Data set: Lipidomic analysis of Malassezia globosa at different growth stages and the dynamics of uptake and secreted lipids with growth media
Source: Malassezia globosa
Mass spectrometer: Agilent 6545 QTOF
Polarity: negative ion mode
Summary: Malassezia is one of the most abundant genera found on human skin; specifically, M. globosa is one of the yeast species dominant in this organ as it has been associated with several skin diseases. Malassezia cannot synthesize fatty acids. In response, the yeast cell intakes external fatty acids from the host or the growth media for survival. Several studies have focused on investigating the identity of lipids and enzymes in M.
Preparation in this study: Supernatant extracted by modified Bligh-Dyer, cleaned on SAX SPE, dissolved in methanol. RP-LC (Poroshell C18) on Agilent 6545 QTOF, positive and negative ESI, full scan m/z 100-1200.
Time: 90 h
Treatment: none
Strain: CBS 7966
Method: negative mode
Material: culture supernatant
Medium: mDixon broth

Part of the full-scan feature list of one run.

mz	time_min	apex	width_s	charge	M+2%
297.048	24.18	8.4e3	5	-	-
204.000	24.18	3.6e3	8	-	-
219.049	24.19	1.4e4	5	1	-
291.051	24.19	1.1e4	5	-	-
457.300	24.19	1.1e4	24	-	-
145.049	24.19	5.4e3	6	-	-
191.000	24.19	4.2e3	7	-	-
105.017	24.19	3.3e3	6	-	-
290.055	24.19	7.7e3	5	-	-
304.051	24.19	3.4e3	6	-	-
218.053	24.20	6.7e3	5	-	-
529.465	24.21	3.2e3	7	-	-
429.269	24.23	6.0e3	24	-	-
658.398	24.26	8.4e3	26	-	-
657.395	24.28	1.7e4	26	-	-
501.362	24.28	3.4e3	13	-	-
459.315	24.29	6.7e3	12	-	-
460.317	24.31	3.6e3	12	-	-
923.795	24.31	3.3e3	3	-	-
924.798	24.32	3.3e3	3	1	-
473.313	24.32	6.9e3	40	-	-
967.803	24.32	6.9e3	4	1	19
1037.791	24.32	4.6e3	3	1	-
461.312	24.34	3.2e3	11	-	-
115.921	24.35	4.3e3	10	-	-
1971.469	24.37	8.6e3	4	-	-
1972.471	24.37	1.7e4	4	1	-
191.000	24.41	5.2e3	5	-	-
204.997	24.41	7.7e3	7	-	-
318.104	24.42	3.4e3	3	-	-
219.049	24.42	1.5e4	5	1	5
145.049	24.42	5.7e3	7	-	-
529.465	24.43	3.5e3	5	1	-
761.600	24.45	1.0e4	29	1	36
452.296	24.45	3.4e3	33	-	-
565.380	24.48	6.6e3	29	-	-
371.067	24.51	5.7e3	5	-	-
486.313	24.51	1.1e4	7	-	-
487.310	24.53	2.2e4	7	1	-
132.923	24.53	3.5e3	2	-	-
566.383	24.54	3.6e3	24	1	-
158.012	24.56	3.6e3	14	-	-
144.052	24.56	3.4e3	4	-	-
159.008	24.57	6.0e3	47	-	-
290.055	24.57	1.1e4	4	-	-
218.053	24.57	8.4e3	5	-	-
305.048	24.57	5.0e3	5	-	-
451.293	24.58	9.6e3	54	-	-
304.052	24.58	4.0e3	4	-	-
130.017	24.58	3.9e3	7	-	-
115.001	24.58	3.4e3	4	-	-
297.048	24.60	8.1e3	26	-	-
729.618	24.60	4.0e3	50	-	-
223.029	24.61	1.4e4	31	1	14
239.060	24.61	1.3e4	29	-	-
487.310	24.65	1.3e4	5	-	-
459.315	24.65	5.2e3	5	1	33
313.079	24.66	7.9e3	25	-	-
165.041	24.66	9.9e3	34	-	-
995.834	24.67	5.1e3	3	1	25
291.051	24.68	1.4e4	5	-	-
289.058	24.68	3.2e3	4	-	-
453.290	24.72	4.0e3	33	-	-
459.315	24.73	3.4e3	4	1	-
486.314	24.74	4.1e3	4	-	-
745.612	24.76	6.6e3	65	-	-
130.000	24.79	7.4e3	80	-	-
746.615	24.80	3.6e3	57	-	-
130.996	24.85	1.4e4	142	-	-
204.056	24.99	3.7e3	56	-	-
277.055	25.11	4.5e3	45	-	-
105.017	25.15	4.5e3	24	-	-
1034.990	25.17	2.6e4	106	-	-
205.053	25.24	1.2e4	88	-	-
112.986	25.73	1.3e4	133	-	-
1033.988	25.96	1.3e5	106	-	-
1035.992	25.96	5.4e3	72	-	-
445.318	26.81	3.2e3	20	1	-
459.315	26.82	4.9e3	8	-	-
325.185	26.91	3.2e3	21	-	-
485.317	26.95	5.2e3	18	-	-
487.311	26.96	7.1e4	19	-	-
417.323	26.98	3.4e3	24	-	-
489.315	26.99	5.4e3	21	1	-
486.313	27.00	3.3e4	19	-	-
488.313	27.02	2.0e4	19	-	-
132.923	27.03	4.6e3	24	-	-
487.353	27.04	3.2e3	4	-	-
462.314	27.06	3.8e3	13	-	-
115.921	27.08	6.8e3	29	-	-
515.323	27.11	7.2e3	21	-	-
461.311	27.12	1.1e4	15	-	-
531.318	27.12	3.7e3	17	-	-
514.326	27.13	5.7e3	15	-	-
104.997	27.15	5.9e3	24	-	-
460.314	27.15	5.3e3	17	-	-
158.012	27.17	7.2e3	37	-	-
159.009	27.32	9.3e3	37	-	-
133.009	27.36	5.7e3	68	-	-
131.014	27.41	6.4e3	42	-	-
130.017	27.45	4.4e3	36	-	-
205.014	27.54	3.8e3	39	-	-
132.013	27.57	4.2e3	50	-	-
123.902	27.89	4.7e3	76	-	-
125.900	27.89	3.9e3	34	-	-
134.009	28.61	3.6e3	30	-	-
135.005	28.91	4.0e3	51	-	-
966.001	30.13	9.6e4	76	1	-
1033.988	30.13	7.7e4	76	-	-
